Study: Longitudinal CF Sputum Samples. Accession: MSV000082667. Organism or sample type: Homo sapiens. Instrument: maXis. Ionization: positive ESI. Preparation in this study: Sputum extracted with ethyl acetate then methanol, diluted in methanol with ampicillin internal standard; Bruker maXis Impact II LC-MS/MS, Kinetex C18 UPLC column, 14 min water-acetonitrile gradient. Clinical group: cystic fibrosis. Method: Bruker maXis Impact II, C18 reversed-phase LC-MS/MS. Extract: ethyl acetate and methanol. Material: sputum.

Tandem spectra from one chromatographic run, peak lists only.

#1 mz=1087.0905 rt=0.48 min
924.0079 5
923.0145 15
922.0107 100
166.0858 11

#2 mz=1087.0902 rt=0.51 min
923.0115 20
922.0080 100
166.0860 11

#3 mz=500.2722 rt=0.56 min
500.2718 38
498.3009 100
369.1754 24
273.1508 10
268.1395 19
243.1355 23
240.1351 26
230.1104 10
188.0707 12
129.1027 17

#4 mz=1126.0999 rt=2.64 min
1050.1211 9
921.9998 27
894.6333 9
886.1942 9
729.8060 10
283.1333 8
206.0979 9
205.0970 99
189.0739 33
188.0697 100

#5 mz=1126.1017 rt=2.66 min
944.0298 8
923.0808 7
923.0084 20
922.0120 61
747.1121 7
526.3140 8
206.1029 12
205.0973 100
189.0767 17
188.0712 90

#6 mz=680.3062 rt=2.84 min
680.3019 51
560.2357 10
451.1848 9
397.2278 10
349.1735 30
348.1649 100
332.1439 45
320.1725 39
185.0903 11
110.0714 30

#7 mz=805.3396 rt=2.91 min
805.3365 100
803.3739 20
693.3455 11
668.2899 9
585.2478 9
433.1689 11
355.1527 9
253.1265 16
235.1179 11
129.1048 12

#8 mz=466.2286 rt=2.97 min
272.1016 29
207.1095 25
184.0718 32
174.0858 28
172.0739 27
166.0867 28
136.0776 31
129.1035 33
120.0807 100
110.0702 38

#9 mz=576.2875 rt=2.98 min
576.2872 100
471.7336 5
349.1682 5
348.1650 25
321.1768 12
320.1732 13
234.1429 10
201.1188 5
129.1027 8
110.0720 10

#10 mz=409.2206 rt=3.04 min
251.1034 16
229.1518 24
202.1237 17
201.1221 100
170.0604 42
159.0928 41
136.0760 27
129.1031 27
110.0698 23
84.0820 17

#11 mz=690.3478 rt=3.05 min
506.2216 46
436.1900 25
435.1885 100
373.2025 27
338.1376 24
286.1404 37
268.1294 27
251.1051 68
243.1322 43
185.1270 28

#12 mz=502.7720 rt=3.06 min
399.7136 73
313.1872 92
300.1592 57
299.1714 82
243.1308 88
189.1230 60
157.1322 83
129.1014 60
118.0866 58
101.0705 100

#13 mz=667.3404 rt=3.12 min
340.1628 7
325.1512 40
322.1483 15
298.1588 9
297.1539 31
231.1151 7
230.1126 100
215.1376 9
201.1209 8
129.1035 15

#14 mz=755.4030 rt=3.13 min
755.4009 79
526.2963 100
499.3000 27
498.3055 35
438.2334 27
413.2151 42
398.2372 31
343.1973 51
327.2053 39
230.1139 95

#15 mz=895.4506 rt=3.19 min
895.4491 100
893.4670 7
892.4269 6
694.3669 13
693.3505 25
676.3295 8
666.3546 7
665.3799 8
483.2125 9
414.2339 7

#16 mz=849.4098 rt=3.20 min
849.4097 100
847.4048 5
831.3837 4
807.9923 4
661.2854 6
639.3143 4
503.2548 6
502.2493 18
348.1679 19
263.1420 4

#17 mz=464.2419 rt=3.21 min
454.2382 27
265.1523 29
235.1075 28
215.1395 100
201.1226 28
166.0852 23
136.0728 30
120.0820 64
110.0716 51
102.0538 24

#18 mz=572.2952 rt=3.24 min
572.2962 11
343.1584 9
328.2231 7
245.0778 15
230.1566 14
230.1116 7
229.1537 100
215.1357 7
136.0750 7
129.1031 9

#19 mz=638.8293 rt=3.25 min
638.8387 42
636.3480 54
481.2723 55
464.2521 42
414.2331 41
400.2167 61
382.2061 69
365.1788 51
243.1309 58
215.1370 100

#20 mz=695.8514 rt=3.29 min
695.8453 100
684.3621 19
674.3446 21
613.3287 24
514.2557 25
497.2336 20
357.1754 66
351.2020 21
244.0923 58
215.1394 18

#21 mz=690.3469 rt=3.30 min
690.3438 11
506.2288 23
436.1906 24
435.1895 100
268.1291 21
251.1057 24
233.0934 11
185.1275 15
185.0895 11
157.1317 11

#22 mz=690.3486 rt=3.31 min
506.2253 26
436.1932 26
435.1906 100
286.1397 34
268.1274 30
251.1074 38
233.0959 18
201.1202 17
185.1288 27
129.1014 23

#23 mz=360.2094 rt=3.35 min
229.1176 13
215.1379 54
201.1233 100
183.1148 8
173.1289 10
156.1031 7
141.1027 14
136.0790 11
132.1015 10
120.0797 24

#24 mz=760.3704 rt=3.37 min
760.3649 100
744.3432 15
743.3430 44
717.3586 30
568.2964 33
454.2280 27
415.2556 24
300.1544 21
268.1642 15
229.1179 16

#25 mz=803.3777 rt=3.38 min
803.3768 61
686.2992 73
668.2875 100
650.2769 27
573.2125 31
559.3041 29
555.2006 44
472.2729 33
415.2532 69
327.2001 27

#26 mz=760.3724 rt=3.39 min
760.3715 100
743.3391 36
717.3572 44
515.2485 32
497.2296 30
357.1712 37
300.1535 41
229.1578 27
229.1160 40
201.1215 39

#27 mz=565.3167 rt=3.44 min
565.3171 100
563.3239 22
562.3215 19
345.1501 17
318.1269 22
300.1180 16
229.1534 32
215.1405 21
201.1236 17
136.0766 34

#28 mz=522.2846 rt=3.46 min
522.2880 34
398.7229 44
345.1977 42
260.1069 60
243.1329 38
229.1544 43
203.0821 50
166.0838 50
143.1189 34
136.0747 100

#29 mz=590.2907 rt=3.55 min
588.3194 43
439.2287 70
357.1746 35
346.1260 39
243.1316 36
239.1028 57
229.1556 39
215.1394 40
182.0806 87
136.0744 100

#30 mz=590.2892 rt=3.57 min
439.2278 44
350.1318 30
346.1232 27
243.1362 34
239.1056 90
229.1557 56
215.1371 59
193.0942 40
182.0810 96
136.0751 100

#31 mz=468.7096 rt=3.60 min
460.1930 55
243.1346 38
229.1528 46
201.1223 38
170.0602 96
159.0899 64
136.0769 53
130.0637 35
129.1033 100
120.0813 61

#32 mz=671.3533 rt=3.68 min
443.2487 92
327.1721 19
326.1693 60
229.1173 21
227.1017 100
217.1554 18
215.1378 23
201.1230 22
199.1065 35
187.1435 28

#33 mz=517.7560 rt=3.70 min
509.2489 26
492.2154 18
359.1656 18
235.1191 19
215.1389 21
205.0972 46
188.0701 100
183.1506 16
159.0909 32
120.0813 23

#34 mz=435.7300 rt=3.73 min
398.1690 88
287.1338 100
270.1070 44
215.1389 76
213.0856 51
171.1096 46
166.0852 41
132.1020 46
120.0812 69
86.0977 48

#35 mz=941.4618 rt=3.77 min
941.4581 58
743.3548 10
742.3474 40
741.3442 100
703.3643 11
531.2053 12
503.2471 18
411.2574 10
374.2071 16
211.1436 16

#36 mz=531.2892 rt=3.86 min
362.2081 9
318.1800 6
229.1171 7
217.0797 12
216.1429 9
215.1383 100
201.1197 6
159.0937 5
143.1166 7
120.0824 22

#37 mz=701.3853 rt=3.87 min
701.3843 100
699.3948 25
698.3624 25
498.2407 16
490.2657 34
472.2559 30
377.1771 22
276.1318 18
229.1553 14
215.1395 34

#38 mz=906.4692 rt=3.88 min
906.4675 100
904.5134 5
903.5023 6
902.5134 5
793.3744 4
677.3974 4
619.2679 2
471.2489 4
343.1568 2
215.1410 2

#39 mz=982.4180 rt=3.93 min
982.4186 100
834.3702 10
833.3723 24
705.3206 11
704.3260 31
576.2692 14
542.2915 15
407.1569 28
389.1488 10
300.1556 10

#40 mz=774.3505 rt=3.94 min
643.2574 24
573.2247 25
572.2191 77
502.1854 24
501.1826 94
473.1859 45
388.0979 100
273.0703 15
231.0596 22
158.0448 11

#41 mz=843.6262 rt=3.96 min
843.6266 100
841.4659 4
840.3808 2
775.3486 2
759.9011 2
572.2195 4
501.1796 6
388.0940 5
356.2182 2
279.1738 3

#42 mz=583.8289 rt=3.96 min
526.2969 100
524.2859 39
453.2426 75
413.2140 66
325.1871 45
317.1819 37
229.1529 67
212.1022 44
200.1019 67
189.1230 57

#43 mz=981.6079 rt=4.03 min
981.6061 100
861.6339 8
861.1227 6
844.1265 7
843.8734 3
843.6245 5
843.3724 3
539.2537 4
473.2393 4
215.1376 3

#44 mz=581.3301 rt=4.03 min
581.3319 100
575.6553 17
557.2796 17
517.3301 18
233.1487 28
226.1188 29
215.1367 33
129.1015 52
120.0779 20
86.0954 24

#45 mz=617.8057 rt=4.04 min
615.3971 21
615.3528 29
391.2361 17
374.2283 27
356.2173 31
243.1323 100
230.0748 23
215.1395 52
201.1250 18
120.0813 18

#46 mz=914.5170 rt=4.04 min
914.5210 100
912.5030 36
843.3716 11
783.4253 11
754.4301 10
668.3417 12
642.3636 13
229.1554 9
215.1364 22
86.0973 12

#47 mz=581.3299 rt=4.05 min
581.3298 100
579.7497 24
557.2830 12
556.7890 17
547.7801 11
233.1475 27
229.1528 11
215.1372 15
186.1234 14
129.1008 29

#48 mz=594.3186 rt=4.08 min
594.3209 100
591.3384 22
447.2270 23
268.1610 19
263.1320 18
229.1555 33
205.0972 15
201.1182 15
147.1119 28
129.1035 20

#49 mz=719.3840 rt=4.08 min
719.3815 48
717.4058 14
555.3116 18
490.2654 14
456.2437 37
428.2469 23
343.1648 18
286.1750 100
263.1375 52
229.1535 19

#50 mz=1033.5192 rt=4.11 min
1033.5204 100
903.4406 8
902.4254 14
804.3589 8
803.3505 12
741.4103 13
630.3282 8
629.3354 21
628.3271 47
497.2342 8

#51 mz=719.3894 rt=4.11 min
717.4082 40
490.2693 36
457.2249 37
359.1729 34
343.1591 36
287.1747 32
286.1754 45
263.1384 100
229.1526 64
215.1410 74

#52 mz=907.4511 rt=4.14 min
907.4519 100
890.4246 31
776.3664 19
619.2679 31
565.2990 30
490.2296 27
434.1986 23
418.2246 31
343.1615 70
277.1141 18

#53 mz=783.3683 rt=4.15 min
657.3325 31
579.2850 45
485.2648 28
466.1904 77
415.2295 100
369.1418 72
302.1353 36
215.1373 32
211.1437 49
173.0938 32

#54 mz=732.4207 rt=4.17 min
732.4193 34
562.3187 33
517.2739 64
489.2817 27
416.2548 28
415.2509 100
370.2085 32
298.1738 27
215.1371 29
120.0798 37

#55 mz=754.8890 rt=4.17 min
754.8843 100
753.3828 17
752.4269 12
752.3681 9
609.2770 11
580.7724 10
529.2574 14
528.2573 22
229.1552 24
228.1825 9

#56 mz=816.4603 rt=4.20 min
816.4609 100
727.4078 26
614.3207 49
596.3125 30
517.3032 40
501.2416 38
500.2529 25
500.2125 23
483.2355 32
315.1686 44

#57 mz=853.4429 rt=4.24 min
853.4435 100
851.4626 12
851.3950 14
850.9011 9
850.6183 10
850.0515 10
808.0276 12
316.1646 10
315.1667 27
216.0954 47

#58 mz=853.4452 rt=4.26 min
851.4479 100
851.4100 92
850.4597 69
850.4150 68
849.4093 50
807.9902 64
612.2947 69
546.2399 58
216.0971 66
215.1394 52

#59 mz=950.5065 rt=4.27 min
950.5151 100
948.4675 36
891.9612 37
821.4132 45
820.3959 42
729.3939 77
572.3087 55
514.7822 55
458.2407 36
116.0706 36

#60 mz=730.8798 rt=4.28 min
730.8821 100
615.3495 37
571.3497 25
416.2588 25
415.2531 92
373.1940 26
372.1872 71
344.1876 26
259.1045 58
202.0814 52

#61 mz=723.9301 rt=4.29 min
723.9351 60
722.3257 14
510.3172 44
509.8161 36
429.2331 52
425.7712 14
316.1508 100
229.1538 99
215.1339 13
203.0642 16

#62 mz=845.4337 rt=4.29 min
845.4329 100
843.9272 10
843.8746 28
843.6344 37
843.4360 20
843.3779 32
843.1272 15
842.9351 13
562.3150 15
415.2522 47

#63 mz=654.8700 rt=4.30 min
653.3592 9
645.8377 8
549.7959 11
549.2899 58
548.7933 100
413.2383 19
298.1393 9
279.1317 8
215.1337 11
185.1636 12

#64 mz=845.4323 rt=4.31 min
845.4305 100
843.8705 51
843.6154 40
843.3777 49
843.1399 19
842.9324 12
778.3893 14
562.3285 22
416.2546 13
415.2546 31

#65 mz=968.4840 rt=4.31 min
968.4924 100
966.4935 13
966.0124 12
902.9432 9
855.4321 8
854.5103 15
729.3915 8
661.3630 7
509.2417 9
440.2510 16

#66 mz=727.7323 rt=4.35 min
727.7366 39
402.2041 8
375.2100 8
330.1630 15
230.0815 8
215.1382 76
188.1470 12
187.1438 100
136.0777 11
120.0793 8

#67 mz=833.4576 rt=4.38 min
833.4581 44
831.9309 100
831.4383 94
830.9271 25
800.4430 21
665.3733 34
585.3159 25
584.8240 43
486.2576 32
215.1400 34

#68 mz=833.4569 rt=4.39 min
833.4561 18
831.9343 63
831.4302 100
831.0583 12
821.4504 10
665.8602 10
665.3672 11
615.3503 11
584.8171 10
229.1532 14

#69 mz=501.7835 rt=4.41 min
486.2673 30
374.1889 27
373.1864 84
315.1670 39
297.1517 29
272.1756 45
203.1393 54
159.1125 57
159.0903 100
86.0976 29

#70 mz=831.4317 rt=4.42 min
831.4253 100
829.4675 17
828.9678 12
828.4667 22
827.8994 12
615.3438 9
601.3217 24
600.3121 39
583.2972 9
487.2307 13

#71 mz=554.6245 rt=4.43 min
517.3058 21
446.2709 29
343.1564 24
277.1169 29
230.0752 100
202.0808 30
201.1255 20
184.0720 27
166.0833 19
120.0794 32

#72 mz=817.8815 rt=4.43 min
817.8776 100
815.4369 24
815.4075 26
813.6237 27
788.6259 25
557.3287 38
302.1496 21
187.1450 60
120.0804 25
86.0970 25

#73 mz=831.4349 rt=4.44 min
831.4309 100
829.9309 7
828.4387 8
746.4084 7
714.8757 7
714.3869 6
546.2913 7
500.2699 7
271.1369 8
263.1385 9

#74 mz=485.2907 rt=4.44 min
365.2168 43
324.2256 26
244.1090 21
231.1134 22
229.1542 100
227.1769 43
199.1780 49
197.1261 50
169.0976 31
120.0798 34

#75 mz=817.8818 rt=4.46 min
817.8835 100
815.4756 18
810.4008 20
792.8703 20
684.3954 34
571.3025 19
557.3265 19
215.1415 18
187.1436 41
120.0791 20

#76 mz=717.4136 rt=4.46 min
717.4089 100
601.3425 37
600.3457 45
571.3323 30
472.2575 64
471.3009 61
359.1720 54
358.2177 51
246.0891 50
245.1311 32

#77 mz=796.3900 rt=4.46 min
572.2781 27
492.2412 17
486.2282 15
437.2024 83
344.1256 34
230.1573 17
229.1545 100
213.0877 41
197.1282 13
169.1308 15

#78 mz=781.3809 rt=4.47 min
650.2917 27
520.2379 32
519.2401 61
501.2303 41
473.2418 28
407.1613 48
406.1576 100
263.1419 43
259.0930 47
120.0818 33

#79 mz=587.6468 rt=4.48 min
587.6449 51
480.2660 33
330.1518 32
329.1428 100
263.1367 47
230.0759 40
229.1553 50
214.1184 71
197.0935 30
120.0817 30

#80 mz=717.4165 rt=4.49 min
717.4205 35
572.3290 25
571.3243 100
570.3642 23
472.2554 79
458.2446 23
440.2862 25
359.1741 92
246.0950 34
229.1552 37

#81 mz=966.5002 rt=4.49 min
966.4887 100
963.4780 27
962.4948 19
941.0308 20
743.4243 28
729.3982 26
547.2936 34
535.2955 24
443.2495 23
217.1185 20

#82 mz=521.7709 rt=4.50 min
512.7680 16
417.2618 13
389.2636 9
267.1392 13
263.1391 11
249.1193 9
245.1330 9
217.1366 13
215.1198 6
120.0808 100

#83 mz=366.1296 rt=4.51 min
334.0882 13
333.0948 19
289.0991 15
287.0849 14
259.0732 11
233.0968 12
202.0662 13
178.0823 20
160.0449 100
114.0396 36

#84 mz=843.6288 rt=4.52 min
843.6241 100
841.9146 33
841.4177 39
840.9482 31
840.4608 37
839.9564 39
839.4578 33
714.3719 23
440.2054 24
267.1284 30

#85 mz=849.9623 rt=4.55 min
849.9595 100
847.4527 19
846.4325 27
815.4733 21
808.0093 16
782.3917 12
574.2888 40
558.2117 12
475.2526 13
249.1207 22

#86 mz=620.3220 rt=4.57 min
620.3230 40
616.8019 12
611.3193 19
565.3185 13
564.3117 41
503.2643 14
334.1770 25
329.1465 18
235.1055 72
207.1133 100

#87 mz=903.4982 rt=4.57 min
903.4965 100
843.9718 9
739.4396 12
677.8453 10
633.3834 10
560.3346 8
478.2522 11
477.2656 20
441.2705 23
342.1983 10

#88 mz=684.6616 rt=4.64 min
489.2077 15
456.2913 19
342.2053 40
279.1728 20
263.1343 29
248.1197 20
247.1115 100
229.1552 44
187.1114 14
120.0821 21

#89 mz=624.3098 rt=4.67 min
622.0289 62
551.5293 17
328.1866 15
247.1454 13
247.1104 100
213.1575 23
187.1059 14
185.1654 54
159.0893 14
118.0883 13

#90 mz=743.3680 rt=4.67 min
743.3694 100
740.3844 16
678.0123 19
677.8154 20
579.2682 16
564.3118 20
427.2244 16
417.2395 18
333.1252 17
246.0923 32

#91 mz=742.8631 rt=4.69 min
742.8633 100
564.3114 33
480.1911 10
435.1683 9
417.2423 11
333.1206 22
315.1098 10
288.1977 10
246.0902 33
104.0521 10

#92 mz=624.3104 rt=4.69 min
624.3083 6
622.0397 6
487.2608 6
249.1085 11
248.1165 8
247.1110 100
213.1588 14
185.1647 16
120.0807 5
110.0725 5

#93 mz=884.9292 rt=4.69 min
884.9300 100
877.7701 18
832.9119 21
813.4106 23
796.8861 18
703.4186 21
644.2632 24
643.2528 23
626.2759 27
229.1568 44

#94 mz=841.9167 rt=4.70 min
841.9083 100
839.9455 94
839.4385 97
785.8887 41
703.8618 44
592.8141 41
539.2761 78
472.2639 47
440.2068 46
418.2112 32

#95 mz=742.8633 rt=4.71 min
742.8698 100
734.8645 22
677.3929 29
579.2580 22
564.2979 31
510.3557 22
462.1798 24
417.2466 28
333.1208 27
246.0903 36

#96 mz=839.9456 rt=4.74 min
839.9464 100
757.4002 24
649.3534 13
539.2813 24
494.2555 17
440.2109 24
381.1765 25
349.1528 19
267.1292 15
216.0966 16

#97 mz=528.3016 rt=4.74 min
425.2384 62
305.1745 14
205.0806 100
201.1224 16
197.1268 29
185.1618 12
173.1278 36
169.1346 16
132.0981 13
86.0984 13

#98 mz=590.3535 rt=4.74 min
442.2653 66
441.2719 32
425.2401 23
343.2004 24
342.2026 100
341.2188 26
325.1845 32
229.1192 52
228.1327 26
201.1237 46

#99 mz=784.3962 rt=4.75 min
784.4058 100
625.3322 30
624.8252 24
525.2418 25
318.1800 26
235.1042 32
229.1550 24
207.1113 33
187.0690 36
171.1146 26

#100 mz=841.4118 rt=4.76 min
841.4094 100
839.4438 22
830.4341 10
797.3958 16
796.8861 15
703.8516 17
448.2190 15
349.1501 18
347.1584 10
276.1200 11
